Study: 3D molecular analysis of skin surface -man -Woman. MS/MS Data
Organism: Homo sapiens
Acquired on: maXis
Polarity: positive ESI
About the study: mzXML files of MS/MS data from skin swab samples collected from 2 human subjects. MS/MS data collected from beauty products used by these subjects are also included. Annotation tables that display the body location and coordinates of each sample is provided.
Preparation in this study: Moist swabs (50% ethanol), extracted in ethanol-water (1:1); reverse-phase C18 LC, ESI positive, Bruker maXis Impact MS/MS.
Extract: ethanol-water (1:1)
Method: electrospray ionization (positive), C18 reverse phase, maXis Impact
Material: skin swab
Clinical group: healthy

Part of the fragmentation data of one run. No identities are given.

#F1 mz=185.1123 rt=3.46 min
97.970	279
111.041	326
114.963	211
131.084	190
143.092	251
143.187	238
145.106	347
159.966	211
160.070	299
163.113	360
183.099	326
185.116	999

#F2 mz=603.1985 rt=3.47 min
110.972	93
130.049	109
163.080	70
181.049	79
283.153	87
291.173	95
320.989	81
365.133	82
432.661	87
503.766	85
529.634	73
570.116	95
573.152	71
603.200	999

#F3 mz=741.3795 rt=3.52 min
167.078	310
236.134	298
277.250	285
299.024	267
332.659	285
397.219	304
422.182	825
435.092	273
518.106	298
518.818	416
545.046	323
602.726	292
738.058	304
741.385	999

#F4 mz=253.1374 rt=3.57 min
143.068	136
149.194	152
157.192	142
215.098	146
219.921	146
233.067	132
233.097	172
233.149	155
234.165	149
235.125	146
237.184	152
251.120	129
251.158	268
253.141	999

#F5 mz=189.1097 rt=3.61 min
97.098	375
105.067	244
107.088	300
125.099	462
128.944	244
135.082	312
143.107	300
153.088	287
157.053	393
163.109	287
171.102	999
172.130	319
187.126	331
189.113	580

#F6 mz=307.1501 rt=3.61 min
119.085	129
149.094	139
151.991	94
156.086	94
190.087	102
194.089	129
197.137	104
243.050	104
251.027	97
263.099	92
283.020	99
305.135	164
305.328	99
307.152	999

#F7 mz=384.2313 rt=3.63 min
112.854	296
130.092	311
177.114	348
179.031	311
191.141	355
221.162	296
258.073	348
269.105	370
272.117	400
337.329	333
365.135	407
369.794	318
382.225	548
384.233	999

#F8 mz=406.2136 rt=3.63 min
131.009	196
179.108	187
186.082	279
189.176	183
199.121	212
219.116	204
229.133	250
296.133	246
352.128	191
389.165	325
395.232	470
398.199	229
404.199	275
406.215	999

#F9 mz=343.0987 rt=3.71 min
105.030	331
106.038	299
122.033	325
137.057	299
139.033	356
163.074	687
164.076	395
181.048	999
233.070	293
249.204	318
323.215	286
325.084	656
326.232	293
341.154	414

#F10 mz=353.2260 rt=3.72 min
92.982	160
124.088	187
131.089	153
200.001	164
211.146	160
231.050	198
237.113	179
237.168	195
241.080	172
333.130	206
351.144	275
351.174	538
351.209	248
353.227	999

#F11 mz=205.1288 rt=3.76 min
87.005	27
123.079	34
135.033	30
141.090	28
144.941	23
153.994	24
158.047	44
158.117	29
158.177	31
175.860	44
178.120	263
179.129	39
203.109	44
205.131	999

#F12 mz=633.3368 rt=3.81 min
91.047	592
123.044	605
137.065	629
197.087	605
370.220	629
385.130	555
393.843	592
400.212	617
450.538	592
545.697	567
592.310	580
630.293	592
631.226	654
631.349	999

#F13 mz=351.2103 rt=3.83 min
181.117	82
192.106	99
246.153	99
250.110	110
251.055	77
251.150	90
272.088	77
277.114	105
293.164	93
297.103	86
333.212	88
349.162	88
349.205	129
351.215	999

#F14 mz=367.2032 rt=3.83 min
117.069	107
167.073	145
173.194	132
179.802	160
183.099	105
195.103	130
227.116	142
251.125	270
252.932	105
263.137	102
309.162	310
349.195	172
365.135	999
365.187	295

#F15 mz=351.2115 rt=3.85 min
109.074	74
153.084	76
205.045	76
232.065	79
235.094	93
241.123	95
289.143	82
291.102	74
296.979	74
318.203	79
322.146	88
349.161	130
349.201	99
351.212	999

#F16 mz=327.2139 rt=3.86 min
119.083	486
127.117	449
136.078	486
143.090	486
157.085	522
164.114	431
169.082	486
183.121	422
256.266	412
285.278	568
305.115	486
307.170	522
311.142	522
325.167	999

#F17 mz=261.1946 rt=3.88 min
105.064	162
106.073	169
145.097	138
151.045	175
163.103	142
168.824	125
171.102	152
205.077	138
205.131	132
225.155	149
257.044	135
259.094	152
259.187	138
261.191	999

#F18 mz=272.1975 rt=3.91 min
115.058	274
149.065	383
195.080	280
209.144	294
211.207	308
227.185	253
229.209	287
237.089	301
241.121	363
249.076	308
253.185	486
255.115	267
258.806	301
272.199	999

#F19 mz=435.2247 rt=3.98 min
135.082	742
199.171	656
203.066	671
205.085	714
223.097	871
233.839	813
245.139	756
279.911	742
309.162	699
318.083	785
365.138	828
375.172	771
410.885	756
433.236	999

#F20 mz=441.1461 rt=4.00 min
141.097	455
147.047	534
165.084	505
212.035	574
271.129	574
281.091	485
317.128	999
355.085	485
357.106	465
426.252	465
438.190	514
438.294	485
439.175	752
439.231	801

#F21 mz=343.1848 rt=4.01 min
91.060	488
105.037	503
163.076	983
163.119	408
164.043	384
171.084	400
181.054	376
187.115	368
258.082	360
281.141	384
283.150	431
307.170	999
309.235	408
323.026	408

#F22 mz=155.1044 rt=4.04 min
93.067	346
95.109	400
109.101	999
111.082	377
119.084	661
124.042	377
126.096	346
127.113	438
128.118	384
135.065	423
136.055	430
137.096	884
140.058	415
155.105	853

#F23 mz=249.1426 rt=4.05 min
144.053	124
163.073	140
167.108	140
187.090	115
201.100	136
207.088	105
219.139	127
226.963	133
229.069	99
233.112	102
233.191	124
235.094	189
247.133	118
249.144	999

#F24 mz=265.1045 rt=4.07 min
133.097	190
134.942	207
159.044	240
166.869	185
172.048	207
173.058	261
190.058	194
205.083	999
217.083	219
237.051	278
242.029	219
246.181	245
247.169	320
263.119	312

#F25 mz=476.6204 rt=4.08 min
177.126	999
221.132	799
234.094	799
279.820	799
305.129	849
349.172	916
365.173	749
415.228	866
422.279	799
454.915	966
459.209	799
460.242	799
461.233	799
474.934	849

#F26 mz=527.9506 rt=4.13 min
193.048	344
232.120	291
266.178	270
273.179	259
451.274	307
463.143	270
492.799	296
506.462	317
506.686	270
510.258	328
511.919	307
512.563	264
522.179	270
527.957	999

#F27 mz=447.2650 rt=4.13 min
97.033	999
114.104	781
119.085	749
125.097	781
151.114	874
158.095	749
165.098	734
183.100	749
229.067	859
245.142	812
317.183	797
335.111	859
341.098	843
445.225	797

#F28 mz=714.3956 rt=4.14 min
247.154	368
301.117	406
336.234	413
455.198	466
466.275	413
485.222	383
567.091	383
585.317	383
590.171	368
600.213	601
710.071	421
710.724	451
711.909	766
714.400	999

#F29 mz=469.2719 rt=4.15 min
186.028	495
218.890	374
229.109	357
232.939	422
265.167	414
272.249	366
290.194	374
293.127	422
301.166	414
345.098	374
437.237	382
461.940	414
466.245	634
467.269	999

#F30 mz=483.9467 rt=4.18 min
107.086	443
161.059	505
189.127	474
217.126	494
242.080	515
276.154	453
287.163	474
322.175	505
325.169	546
349.218	494
358.348	505
448.251	525
481.244	782
481.273	999

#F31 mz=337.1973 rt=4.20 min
91.888	261
112.139	313
158.964	281
176.008	333
203.106	248
223.790	307
298.127	274
315.055	320
319.218	307
320.135	300
321.201	307
335.143	287
335.185	731
337.196	999

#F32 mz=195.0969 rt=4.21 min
109.097	133
113.963	149
126.056	198
135.049	164
135.116	145
151.094	164
153.050	137
160.980	141
170.969	191
172.979	126
175.030	133
193.081	240
193.119	133
195.100	999

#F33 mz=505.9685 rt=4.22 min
155.098	999
250.154	666
261.013	927
267.123	666
309.190	695
313.108	680
327.271	666
403.927	767
441.199	796
487.159	709
487.334	695
489.229	739
503.040	840
503.759	854

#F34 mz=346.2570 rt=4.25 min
122.055	370
163.887	395
165.128	395
165.146	403
212.172	387
235.209	644
301.217	395
309.236	403
310.234	999
311.211	403
311.235	701
327.246	370
336.828	387
344.251	427

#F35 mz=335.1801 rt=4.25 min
109.103	226
116.059	236
187.156	246
190.125	226
212.090	226
219.175	280
235.150	290
282.123	256
284.357	207
292.177	207
293.181	246
296.082	256
302.199	207
335.183	999

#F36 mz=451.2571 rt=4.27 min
213.019	479
223.183	581
263.021	540
294.146	622
355.216	489
393.187	540
402.093	571
424.786	632
427.000	489
429.064	520
431.117	500
432.712	520
434.718	530
449.246	999

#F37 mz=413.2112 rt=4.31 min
127.106	70
190.064	63
209.152	100
239.130	80
248.143	69
249.109	70
257.127	83
263.088	63
351.187	65
361.383	66
377.202	66
408.193	66
411.237	110
413.213	999

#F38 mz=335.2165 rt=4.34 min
93.067	255
95.921	228
130.970	250
167.075	271
209.049	228
221.076	244
225.112	271
232.805	233
247.066	261
277.177	299
278.188	239
319.106	233
333.161	233
335.217	999

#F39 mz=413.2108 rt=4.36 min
133.104	307
191.067	219
199.897	250
219.157	281
241.139	224
251.167	312
261.097	245
270.796	219
282.200	255
323.169	229
360.140	281
411.166	302
411.233	224
413.213	999

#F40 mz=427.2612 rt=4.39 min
123.044	262
143.090	275
224.985	337
298.174	375
327.185	368
351.217	262
358.898	275
395.123	312
407.258	262
413.240	312
414.001	319
425.204	362
425.252	606
427.267	999

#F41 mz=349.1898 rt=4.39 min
133.851	608
167.106	623
175.164	666
189.143	637
191.210	868
207.957	984
233.108	999
233.155	652
256.155	623
329.229	637
329.688	594
332.179	666
347.149	637
347.183	594

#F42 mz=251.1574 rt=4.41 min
99.079	175
128.073	123
145.097	132
153.089	77
158.999	165
163.114	83
173.136	116
191.106	129
208.138	101
211.974	107
232.065	92
249.110	135
249.149	123
251.161	999

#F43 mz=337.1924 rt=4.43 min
110.068	233
120.947	204
126.108	257
219.104	204
249.141	233
255.977	223
291.140	209
291.164	223
292.051	291
319.186	262
327.661	291
329.685	257
334.953	223
337.196	999

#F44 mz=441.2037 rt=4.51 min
125.093	138
133.024	161
165.144	132
183.099	141
194.161	120
195.103	126
267.124	120
288.007	159
291.137	141
300.168	135
309.159	161
369.140	123
439.244	176
441.209	999

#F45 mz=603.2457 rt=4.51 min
226.882	177
261.108	180
324.118	165
365.136	999
366.151	250
366.193	162
389.097	153
431.227	147
472.074	165
474.225	144
481.269	144
506.304	159
521.310	140
574.508	171

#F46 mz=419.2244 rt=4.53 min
105.068	153
180.229	165
204.094	176
213.110	360
227.126	216
231.119	346
245.143	429
332.106	156
383.155	199
394.126	182
401.218	999
402.211	196
417.160	159
417.214	187

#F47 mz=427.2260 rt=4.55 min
119.047	92
151.108	80
223.792	119
232.134	82
288.916	104
296.146	137
323.079	86
333.213	115
379.114	102
407.209	92
412.237	82
418.984	88
425.283	90
427.226	999

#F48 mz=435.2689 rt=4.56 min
227.052	239
231.150	251
231.210	239
249.122	299
275.142	263
285.112	311
295.095	245
316.126	281
411.130	239
415.200	287
418.251	287
433.217	341
433.248	245
435.265	999

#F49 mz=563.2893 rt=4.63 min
114.033	790
187.066	483
238.150	494
298.092	637
299.183	571
333.047	505
337.161	966
383.195	549
419.255	494
439.662	560
481.277	505
494.789	703
501.916	648
561.345	999

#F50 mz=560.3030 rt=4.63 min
143.104	633
250.060	683
303.144	809
331.183	886
335.179	620
363.100	633
367.116	708
392.358	708
401.239	683
406.724	670
462.175	771
557.641	670
558.334	999
558.642	708

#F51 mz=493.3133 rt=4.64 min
157.100	475
179.127	563
201.030	728
203.106	601
274.150	572
281.074	475
320.958	495
323.144	514
326.138	495
331.179	543
381.156	495
491.178	514
491.255	999
493.310	504

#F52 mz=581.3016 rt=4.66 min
192.103	311
195.141	331
206.087	324
209.155	311
259.934	370
347.152	357
365.136	556
384.157	344
394.833	337
402.224	318
507.329	331
566.984	331
577.822	337
579.340	999

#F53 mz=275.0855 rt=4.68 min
107.049	194
109.064	185
168.904	69
205.062	267
214.121	224
236.051	177
238.049	168
269.193	138
273.106	146
273.172	215
275.088	999

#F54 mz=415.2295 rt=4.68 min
139.071	92
167.070	87
227.132	187
229.142	89
254.079	100
290.142	89
377.315	113
397.219	104
399.232	119
407.756	98
409.132	87
413.270	109
413.422	98
415.231	999

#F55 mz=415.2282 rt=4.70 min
97.110	141
107.084	86
117.065	104
167.083	106
171.101	117
172.106	90
183.143	102
227.132	215
229.119	113
257.138	104
326.157	96
361.202	90
379.019	92
415.233	999

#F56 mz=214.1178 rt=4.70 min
111.115	148
124.005	348
125.985	377
127.026	318
156.017	348
167.106	363
169.967	44
177.093	266
195.145	296
199.099	229
199.127	414
211.112	303
214.119	999

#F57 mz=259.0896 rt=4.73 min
80.899	711
130.079	538
139.838	826
149.995	634
156.092	864
168.938	557
175.112	807
217.103	711
227.054	442
236.104	922
243.097	960
257.253	999

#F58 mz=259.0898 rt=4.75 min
75.924	575
125.099	484
135.079	454
139.073	651
161.987	605
163.152	681
179.098	560
184.089	999
227.092	545
230.216	530
238.922	439
239.094	590
243.090	999
257.243	742

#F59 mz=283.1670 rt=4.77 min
82.041	524
107.049	999
108.052	352
121.107	344
132.059	344
154.002	360
163.149	377
187.102	426
189.122	647
233.015	328
235.089	410
239.227	328
243.230	377
283.171	631

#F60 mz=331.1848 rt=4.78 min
99.081	290
120.088	209
125.055	250
149.060	250
167.075	285
169.062	232
177.088	999
179.108	285
194.083	290
213.100	232
235.095	226
243.099	273
269.075	215
289.038	221
